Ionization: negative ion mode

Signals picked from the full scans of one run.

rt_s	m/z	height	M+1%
437	187.974	6.1e0	-
437	180.908	4.8e0	-
437	190.927	1.2e1	-
438	100.935	2.8e1	-
438	229.019	8.1e0	-
438	127.872	6.1e0	-
439	242.179	2.7e1	-
439	103.921	1.9e1	-
439	135.902	6.1e0	-
440	162.985	1.7e1	-
440	190.925	1.6e1	-
441	218.870	1.4e1	-
441	206.972	2.9e1	-
441	217.872	1.0e1	-
441	165.905	6.1e0	-
442	145.931	2.2e1	-
442	183.014	1.8e1	-
442	291.181	9.1e0	-
442	555.285	4.1e0	-
442	174.874	1.5e1	-
443	125.929	1.4e1	-
444	134.988	1.7e1	-
444	162.989	1.1e1	-
444	183.020	1.1e1	-
444	118.930	9.1e0	-
444	102.948	2.9e1	-
445	146.940	1.9e1	-
445	165.912	8.1e0	-
445	127.932	6.1e0	-
446	117.930	2.6e1	-
446	118.991	1.4e1	-
448	154.940	5.1e0	-
448	125.894	5.5e0	-
449	126.933	4.1e0	-
449	100.937	3.0e1	-
449	262.853	1.0e1	-
450	101.940	2.2e1	-
450	145.935	1.8e1	-
450	103.919	1.5e1	-
451	125.932	1.7e1	-
451	547.343	4.1e0	-
451	100.937	3.0e1	-
451	114.938	1.3e1	-
451	183.017	1.1e1	-
452	174.877	1.3e1	-
452	476.103	1.1e1	-
453	135.902	7.1e0	-
453	187.857	5.9e0	-
453	217.863	1.1e1	-
453	225.907	6.1e0	-
454	134.898	6.1e0	-
454	459.149	5.1e0	-
455	206.971	3.1e1	-
455	171.939	7.1e0	-
455	146.939	2.2e1	-
455	143.108	7.1e0	-
456	587.355	6.5e0	-
457	118.995	1.6e1	-
457	218.870	1.5e1	-
458	206.974	2.9e1	-
458	174.881	1.7e1	-
458	172.864	9.1e0	-
458	118.930	8.4e0	-
459	144.925	2.4e1	-
459	265.841	7.1e0	-
460	162.984	1.6e1	-
460	101.925	5.7e0	-
460	190.926	1.5e1	-
460	178.977	1.3e1	-
461	143.989	8.1e0	-
462	174.877	1.9e1	-
462	127.872	4.1e0	-
463	117.931	2.3e1	-
463	178.981	1.8e1	-
463	103.922	2.0e1	-
463	114.941	1.1e1	-
465	183.015	1.3e1	-
465	125.874	8.3e0	-
465	263.863	7.1e0	-
466	125.929	2.0e1	-
467	102.951	3.4e1	-
467	144.926	2.8e1	-
467	146.939	2.1e1	-
467	134.993	1.3e1	-
467	235.930	8.1e0	-
467	112.983	6.1e0	-
468	172.868	1.2e1	-
468	101.942	1.0e1	-
468	145.932	2.5e1	-
468	117.929	2.5e1	-
469	103.919	1.4e1	-
469	677.128	6.1e0	-
469	379.776	5.1e0	-
470	114.938	1.4e1	-
470	171.875	8.1e0	-
470	134.895	1.1e1	-
472	272.788	7.1e0	-
472	555.264	6.1e0	-
472	180.970	5.1e0	-
473	162.985	2.1e1	-
473	562.103	1.8e1	-
473	178.978	1.0e1	-
473	104.922	5.1e0	-
473	667.345	4.1e0	-
473	112.989	8.1e0	-
474	187.984	4.1e0	-
474	534.078	8.1e0	-
475	110.954	4.1e0	-
476	262.860	1.5e1	-
476	216.860	1.1e1	-
476	187.853	8.1e0	-
476	103.921	1.4e1	-
478	352.852	8.1e0	-
478	118.996	1.4e1	-
479	173.875	1.0e1	-
479	144.925	2.5e1	-
480	562.099	5.9e1	-
480	563.106	5.7e1	-
480	517.111	2.1e1	-
480	564.120	1.9e1	-
480	217.863	7.1e0	-
480	125.877	5.1e0	-
481	534.100	2.1e1	-
481	146.942	2.3e1	-
481	190.872	6.1e0	-
482	171.934	1.2e1	-
482	476.093	9.1e0	-
482	693.366	4.1e0	-
483	162.981	1.9e1	-
483	134.992	1.7e1	-
484	114.940	1.4e1	-
484	125.931	2.3e1	-
484	134.900	1.1e1	-
484	101.943	1.1e1	-
484	127.929	6.1e0	-
484	147.899	5.1e0	-
485	378.782	7.1e0	-
486	534.103	2.0e1	-
486	135.900	1.0e1	-
487	144.925	2.2e1	-
488	134.987	1.4e1	-
488	173.875	1.5e1	-
489	112.987	8.5e0	-
489	146.939	2.4e1	-
489	125.876	6.1e0	-
490	129.929	4.1e0	-
490	146.943	1.8e1	-
490	174.880	1.4e1	-
490	187.982	8.1e0	-
491	104.936	4.1e0	-
491	137.010	4.5e1	-
491	162.982	1.7e1	-
492	144.922	2.9e1	-
492	564.115	1.5e1	-
492	169.881	6.1e0	-
492	563.097	2.5e1	-
492	469.771	7.1e0	-
493	100.935	4.6e1	-
493	134.992	1.3e1	-
494	101.937	1.6e1	-
494	102.950	3.8e1	-
494	145.929	2.7e1	-
494	171.927	7.1e0	-
495	103.918	1.2e1	-
495	118.942	1.1e1	-
495	217.863	9.7e0	-
495	565.098	7.1e0	-
495	137.013	3.9e1	-
495	145.933	2.3e1	-
495	118.922	7.9e0	-
496	112.988	8.1e0	-
497	563.114	2.7e1	-
497	187.977	1.1e1	-
497	127.869	6.0e0	-
498	511.257	1.6e1	-
498	190.928	1.4e1	-
499	145.928	1.9e1	-
499	216.857	9.1e0	-
499	172.867	6.1e0	-
499	154.938	7.1e0	-
499	509.225	5.1e0	-
500	178.980	1.1e1	-
500	225.888	5.1e0	-
500	272.791	8.1e0	-
501	206.975	3.6e1	-
502	146.942	2.1e1	-
502	112.984	1.1e1	-
502	557.292	5.1e0	-
502	145.932	2.0e1	-
502	118.930	9.1e0	-
502	171.935	6.4e0	-
503	670.339	5.1e0	-
503	223.025	1.0e1	-
503	126.930	8.1e0	-
504	143.984	6.1e0	-
504	125.931	2.0e1	-
505	173.872	2.3e1	-
505	114.936	1.4e1	-
505	195.917	4.1e0	-
505	469.768	1.0e1	-
